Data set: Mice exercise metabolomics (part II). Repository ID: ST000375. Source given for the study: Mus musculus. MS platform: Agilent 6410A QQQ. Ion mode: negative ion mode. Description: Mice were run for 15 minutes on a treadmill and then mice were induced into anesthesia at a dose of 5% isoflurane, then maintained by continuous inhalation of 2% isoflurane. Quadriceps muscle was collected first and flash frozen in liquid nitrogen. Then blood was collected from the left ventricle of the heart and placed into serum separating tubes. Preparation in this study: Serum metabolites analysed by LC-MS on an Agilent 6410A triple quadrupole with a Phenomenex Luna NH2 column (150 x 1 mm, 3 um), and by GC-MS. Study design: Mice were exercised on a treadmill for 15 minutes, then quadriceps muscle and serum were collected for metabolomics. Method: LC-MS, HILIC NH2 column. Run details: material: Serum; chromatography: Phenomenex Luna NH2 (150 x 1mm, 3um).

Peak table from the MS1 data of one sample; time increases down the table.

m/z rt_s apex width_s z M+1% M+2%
172.835 822 1.6e3 71 - - -
171.140 822 1.0e3 24 - - -
270.901 822 9.6e2 22 - - -
199.173 822 9.1e2 41 - - -
366.890 823 1.5e3 29 - - -
235.185 823 1.0e3 51 - - -
121.031 823 8.6e2 49 - - -
290.908 824 1.4e3 13 - - -
136.893 824 1.3e3 37 - - -
517.284 824 7.7e2 9 - - -
130.994 824 7.4e2 11 - - -
272.887 825 1.0e3 17 - - -
159.848 827 1.5e3 27 - - -
256.239 827 1.3e3 18 - - -
198.958 827 7.2e2 12 - - -
157.126 829 1.9e3 35 - - -
143.113 830 1.1e3 18 - - -
417.074 830 8.2e2 11 - - -
255.825 831 1.7e3 35 - - -
164.837 831 1.2e3 29 - - -
501.267 831 1.2e3 64 - - -
331.104 831 8.9e2 22 - - -
170.836 832 1.3e3 5 - - -
444.243 832 8.3e2 38 - - -
396.869 832 7.5e2 19 - - -
290.912 833 1.3e3 40 - - -
132.870 833 1.2e3 7 - - -
169.836 833 7.7e2 38 - - -
1033.987 833 7.5e2 73 - - -
366.891 834 1.5e3 9 - - -
337.905 834 7.2e2 12 - - -
331.110 835 9.2e2 9 - - -
636.359 835 8.1e2 75 - - -
330.928 836 1.3e3 14 - - -
219.849 836 1.1e3 62 - - -
299.821 836 8.6e2 31 - - -
208.076 836 8.4e2 33 - - -
330.974 836 7.4e2 5 - - -
261.063 837 1.8e3 9 - - -
214.920 837 1.3e3 14 - - -
170.839 838 1.8e3 7 - - -
195.040 838 9.4e2 9 - - -
209.072 838 8.1e2 12 - - -
403.000 838 7.6e2 38 - - -
129.096 838 7.2e2 18 - - -
449.293 839 7.2e2 12 - - -
170.835 840 1.7e3 9 - - -
164.837 840 1.2e3 10 - - -
168.840 840 8.5e2 6 - - -
141.023 840 8.3e2 5 - - -
257.825 841 1.6e3 20 - - -
157.129 841 1.5e3 9 - - -
193.059 841 9.7e2 18 - - -
461.280 841 9.3e2 10 - - -
433.298 842 1.6e3 68 - - -
256.238 842 1.1e3 23 - - -
488.284 842 9.9e2 32 - - -
470.255 842 8.5e2 9 - - -
330.921 843 1.3e3 8 - - -
115.080 843 1.1e3 22 - - -
250.985 844 1.6e3 59 - - -
297.824 844 1.2e3 9 - - -
299.825 844 1.0e3 17 - - -
168.837 844 9.9e2 6 - - -
143.110 844 9.6e2 16 - - -
163.840 844 8.2e2 7 - - -
235.924 844 7.5e2 15 - - -
366.888 845 1.7e3 18 1 24 -
257.930 845 7.9e2 27 - - -
221.848 845 7.7e2 38 - - -
1031.979 845 7.3e2 88 - - -
314.909 846 1.3e3 48 - - -
272.886 846 1.1e3 7 - - -
177.042 846 7.5e2 19 - - -
310.903 847 2.2e3 9 - - -
326.028 847 9.1e2 30 - - -
171.142 848 1.3e3 53 - - -
461.275 848 1.2e3 58 - - -
159.849 849 1.8e3 72 - - -
257.822 849 1.5e3 9 - - -
331.109 850 8.3e2 6 - - -
444.244 850 8.0e2 25 - - -
261.062 851 2.2e3 11 - - -
268.905 851 1.8e3 56 - - -
172.839 851 1.3e3 7 - - -
330.981 851 7.3e2 6 - - -
157.125 852 2.1e3 14 - - -
212.932 852 1.1e3 31 - - -
352.859 852 7.2e2 36 - - -
515.287 853 9.2e2 86 - - -
339.037 854 1.7e3 15 - - -
327.020 854 1.4e3 29 - - -
488.289 854 1.2e3 20 - - -
132.874 854 1.2e3 31 - - -
272.891 854 1.1e3 10 - - -
256.242 854 9.8e2 17 - - -
505.277 854 9.3e2 144 - - -
157.129 855 1.7e3 17 - - -
170.839 855 1.4e3 7 - - -
155.948 855 7.4e2 15 - - -
529.298 855 7.2e2 19 - - -
174.836 856 7.1e2 44 - - -
214.918 857 1.5e3 28 - - -
461.269 857 1.1e3 6 - - -
346.882 857 7.8e2 44 - - -
330.928 859 1.4e3 11 - - -
143.114 859 1.2e3 10 - - -
285.103 859 1.1e3 17 - - -
472.250 859 8.0e2 36 - - -
447.277 859 8.0e2 14 - - -
347.095 859 7.9e2 29 - - -
345.089 860 1.3e3 6 - - -
313.908 860 8.4e2 12 - - -
460.237 860 7.1e2 10 - - -
164.841 861 1.1e3 17 - - -
274.884 861 9.0e2 24 - - -
470.260 862 9.9e2 20 - - -
330.084 862 7.3e2 31 - - -
211.936 863 1.2e3 54 - - -
169.838 863 7.1e2 14 - - -
635.360 864 1.4e3 129 - - -
173.963 864 1.3e3 32 - - -
143.111 864 1.1e3 37 - - -
637.354 864 8.3e2 114 - - -
235.925 864 7.4e2 10 - - -
257.825 865 1.5e3 13 - - -
170.837 865 1.4e3 42 - - -
272.888 865 1.3e3 15 - - -
208.074 865 8.6e2 10 - - -
155.952 865 8.6e2 14 - - -
193.056 866 1.1e3 36 - - -
519.281 866 9.3e2 20 - - -
196.911 867 1.1e3 9 - - -
284.271 867 8.7e2 21 - - -
396.869 867 8.5e2 24 - - -
157.126 868 1.9e3 31 - - -
261.060 868 1.8e3 19 - - -
195.037 868 1.5e3 64 - - -
115.078 868 1.4e3 24 - - -
132.870 868 1.2e3 11 - - -
221.845 868 7.6e2 11 - - -
330.930 869 1.6e3 7 - - -
503.277 870 1.7e3 39 - - -
396.865 870 8.6e2 6 - - -
161.846 871 1.7e3 87 - - -
470.258 871 9.3e2 63 1 32 -
129.094 871 8.0e2 19 - - -
227.203 871 7.7e2 22 - - -
326.032 871 7.4e2 8 - - -
460.244 871 7.1e2 13 - - -
290.909 872 1.3e3 61 - - -
326.028 872 8.3e2 32 - - -
136.939 873 1.6e3 69 - - -
270.934 873 1.2e3 11 - - -
256.242 873 9.8e2 5 - - -
334.149 873 7.2e2 26 - - -
274.054 874 1.5e3 15 - - -
198.959 874 7.5e2 10 - - -
289.910 875 1.4e3 9 - - -
314.909 875 1.1e3 33 - - -
209.068 875 8.1e2 22 - - -
257.929 876 1.0e3 50 - - -
370.873 876 7.2e2 17 - - -
365.892 877 8.5e2 40 - - -
366.890 878 1.9e3 40 - - -
341.036 878 9.6e2 33 - - -
444.240 878 7.6e2 15 - - -
172.835 879 1.4e3 12 - - -
168.839 879 9.5e2 61 - - -
199.177 879 7.3e2 23 - - -
294.895 879 7.3e2 22 - - -
339.040 880 1.8e3 23 - - -
256.241 881 1.1e3 29 - - -
208.073 881 8.5e2 16 - - -
297.826 882 1.4e3 87 - - -
274.884 882 7.9e2 18 - - -
163.843 882 7.3e2 65 - - -
201.808 883 7.9e2 24 - - -
174.063 883 7.2e2 27 - - -
132.874 884 1.0e3 13 - - -
255.825 885 1.9e3 60 - - -
339.035 885 1.6e3 21 - - -
444.245 887 8.3e2 34 - - -
214.919 888 2.2e3 15 - - -
299.823 888 1.0e3 30 - - -
115.080 888 1.0e3 53 - - -
268.904 890 1.7e3 34 - - -
172.836 890 1.2e3 11 - - -
121.034 890 8.7e2 13 - - -
195.034 891 1.0e3 10 - - -
293.896 892 9.1e2 29 - - -
513.299 892 8.0e2 11 - - -
327.020 893 1.2e3 13 - - -
174.961 894 1.6e3 16 - - -
472.252 894 7.3e2 27 - - -
433.302 895 1.3e3 5 - - -
366.887 896 1.8e3 9 1 28 -
461.272 896 1.2e3 11 - - -
177.045 897 8.4e2 8 - - -
489.281 898 1.9e3 99 1 31 -
248.051 898 1.2e3 11 - - -
311.910 899 1.2e3 64 - - -
164.839 899 1.1e3 56 - - -
488.285 899 1.0e3 56 - - -
313.912 899 8.4e2 57 - - -
299.823 900 1.0e3 27 - - -
274.888 901 8.9e2 6 - - -
177.040 901 8.2e2 5 - - -
637.354 901 7.7e2 16 - - -
255.829 902 1.7e3 5 - - -
173.964 902 1.4e3 10 - - -
272.891 902 1.3e3 20 - - -
326.035 902 7.2e2 4 - - -
261.062 903 1.8e3 55 - - -
289.916 903 1.5e3 4 - - -
314.913 903 1.4e3 19 - - -
396.869 903 1.0e3 34 - - -
253.019 903 9.0e2 6 - - -
170.839 903 8.2e2 6 - - -
172.836 905 8.9e2 10 - - -
337.903 905 8.6e2 32 - - -
515.285 906 9.7e2 29 - - -
199.172 906 7.7e2 8 - - -
338.901 908 7.2e2 29 - - -
268.903 909 1.7e3 8 - - -
289.912 909 1.5e3 24 - - -
257.821 909 1.4e3 8 - - -
461.270 909 1.3e3 9 - - -
370.874 909 9.6e2 39 - - -
270.941 910 1.3e3 27 - - -
209.067 910 8.7e2 21 - - -
463.272 910 7.8e2 44 - - -
255.825 911 1.6e3 5 - - -
503.279 911 1.6e3 35 - - -
274.055 911 1.1e3 19 - - -
313.915 911 7.2e2 16 - - -
212.932 912 9.6e2 9 - - -
346.882 912 7.3e2 14 - - -
250.986 913 1.4e3 16 - - -
176.049 913 1.4e3 35 - - -
195.035 913 1.4e3 13 - - -
290.909 913 1.1e3 9 - - -
171.141 913 1.1e3 17 - - -
170.837 913 9.3e2 25 - - -
259.922 913 7.8e2 8 - - -
293.897 914 7.5e2 27 - - -
199.174 914 7.2e2 20 - - -
157.128 915 1.7e3 83 - - -
270.933 915 1.3e3 12 - - -
174.958 916 1.3e3 16 - - -
461.277 917 1.2e3 15 - - -
285.103 917 1.2e3 10 - - -
311.908 917 1.1e3 16 - - -
257.929 917 1.1e3 64 - - -
136.894 917 1.0e3 13 - - -
155.952 917 7.7e2 32 - - -
330.926 918 1.7e3 50 1 34 -
159.848 918 1.6e3 11 - - -
297.824 918 1.4e3 19 - - -
208.074 918 1.1e3 19 - - -
227.206 918 7.8e2 16 - - -
161.846 919 1.5e3 27 - - -
219.848 919 1.1e3 36 - - -
132.875 919 1.1e3 26 - - -
255.830 920 1.8e3 12 - - -
290.910 921 1.2e3 10 - - -
366.890 922 2.0e3 68 - - -
489.279 922 1.4e3 12 - - -
201.807 922 8.7e2 25 - - -
209.071 922 7.9e2 7 - - -
214.917 923 1.8e3 19 - - -
250.986 923 1.3e3 13 - - -
195.038 923 1.2e3 14 - - -
159.852 925 1.2e3 17 - - -
290.915 925 1.1e3 18 - - -
332.922 925 8.7e2 61 - - -
352.861 926 7.4e2 28 - - -
177.038 927 8.0e2 8 - - -
136.939 928 2.0e3 27 - - -
255.826 928 1.8e3 11 - - -
488.284 928 1.1e3 25 - - -
637.357 928 7.3e2 35 - - -
285.107 929 1.2e3 7 - - -
256.240 929 1.2e3 21 - - -
209.066 929 7.5e2 6 - - -
143.112 930 1.3e3 62 - - -
259.927 930 7.8e2 12 - - -
268.909 931 1.5e3 9 - - -
172.841 931 9.3e2 9 - - -
335.907 931 9.3e2 22 - - -
346.887 931 7.2e2 10 - - -
431.231 932 1.2e3 12 - - -
338.899 932 7.4e2 11 - - -
297.830 933 1.7e3 9 - - -
274.882 933 1.2e3 29 - - -
513.296 933 8.2e2 51 - - -
371.247 933 7.8e2 9 - - -
272.891 934 1.9e3 9 - - -
255.830 934 1.9e3 8 - - -
274.886 934 1.3e3 13 - - -
365.894 934 9.3e2 18 - - -
488.967 934 8.7e2 9 - - -
263.060 934 7.7e2 24 - - -
370.876 934 7.6e2 21 - - -
501.264 935 8.9e2 12 - - -
274.054 936 1.2e3 11 - - -
250.984 936 1.1e3 13 - - -
259.820 936 9.7e2 69 - - -
449.293 936 9.1e2 18 - - -
529.294 936 7.3e2 31 - - -
330.923 937 1.8e3 20 1 34 -
343.216 937 1.5e3 10 - - -
208.077 937 7.4e2 11 - - -
289.911 938 1.5e3 6 - - -
477.271 938 8.0e2 15 - - -
315.182 939 1.5e3 9 - - -
339.039 939 1.3e3 16 - - -
438.975 939 1.1e3 13 - - -
351.192 939 1.1e3 13 - - -
177.045 939 8.5e2 10 - - -
1033.987 939 7.9e2 131 - - -
333.803 939 7.6e2 25 - - -
173.961 940 1.3e3 36 - - -
314.909 940 1.2e3 28 - - -
212.936 940 1.1e3 35 - - -
256.243 940 1.0e3 11 - - -
438.968 940 9.7e2 11 - - -
444.245 940 8.9e2 52 - - -
116.932 940 7.3e2 8 - - -
272.886 941 2.0e3 7 1 25 -
115.080 941 8.5e2 14 - - -
396.874 942 1.1e3 15 - - -
365.897 942 7.4e2 9 - - -
211.936 943 1.2e3 22 - - -
59.017 943 1.0e3 61 - - -
195.910 943 1.0e3 30 - - -
335.908 943 9.3e2 14 - - -
193.060 944 1.0e3 15 - - -
461.280 944 9.9e2 6 - - -
449.289 944 8.0e2 5 - - -
287.146 944 7.5e2 8 - - -
268.906 945 1.4e3 36 - - -
135.899 945 7.5e2 26 - - -
136.896 947 1.5e3 53 - - -
299.823 948 1.5e3 35 - - -
219.850 948 1.5e3 11 - - -
309.107 948 1.4e3 19 - - -
501.269 948 1.3e3 125 - - -
270.942 948 1.1e3 7 - - -
195.037 949 9.4e2 14 - - -
504.280 949 7.4e2 42 - - -
196.907 950 1.8e3 130 - - -
289.913 950 1.6e3 20 - - -
309.103 950 1.5e3 12 - - -
214.916 950 1.5e3 10 - - -
171.143 950 1.1e3 51 - - -
334.154 950 8.3e2 19 - - -
880.022 950 7.9e2 124 - - -
272.890 951 2.3e3 18 - - -
255.827 951 2.2e3 32 - - -
259.924 951 8.5e2 37 - - -
338.976 952 1.7e3 15 - - -
314.908 952 1.4e3 20 - - -
274.882 952 1.1e3 25 - - -
274.057 952 9.7e2 17 - - -
250.983 952 9.6e2 4 - - -
209.068 952 9.0e2 20 - - -
332.920 952 8.5e2 20 - - -
230.986 953 7.1e2 8 - - -
214.920 954 1.6e3 31 - - -
339.032 954 1.4e3 11 - - -
285.105 954 1.4e3 24 - - -
263.117 955 9.1e2 8 - - -
199.808 956 2.1e3 31 - - -
172.838 956 8.3e2 7 - - -
352.864 956 7.6e2 20 - - -
257.826 958 2.0e3 8 - - -
144.072 958 1.1e3 8 - - -
274.060 958 8.9e2 16 - - -
230.991 958 8.1e2 33 - - -
276.936 958 7.2e2 28 - - -
325.170 959 1.3e3 13 - - -
189.070 959 1.2e3 12 - - -
161.844 959 1.1e3 52 - - -
161.848 960 1.0e3 16 - - -
345.098 960 7.8e2 13 - - -
268.904 961 1.4e3 50 - - -
143.111 961 1.1e3 18 - - -
243.164 961 9.1e2 12 - - -
337.901 961 8.8e2 15 - - -
195.041 961 8.4e2 9 - - -
299.826 962 1.8e3 25 - - -
314.913 962 1.3e3 16 - - -
211.938 962 9.8e2 10 - - -
128.041 962 8.9e2 11 - - -
519.276 962 7.5e2 114 - - -
235.188 962 7.5e2 16 - - -
249.041 963 2.2e3 14 - - -
173.961 963 1.4e3 26 - - -
159.849 963 1.1e3 39 - - -
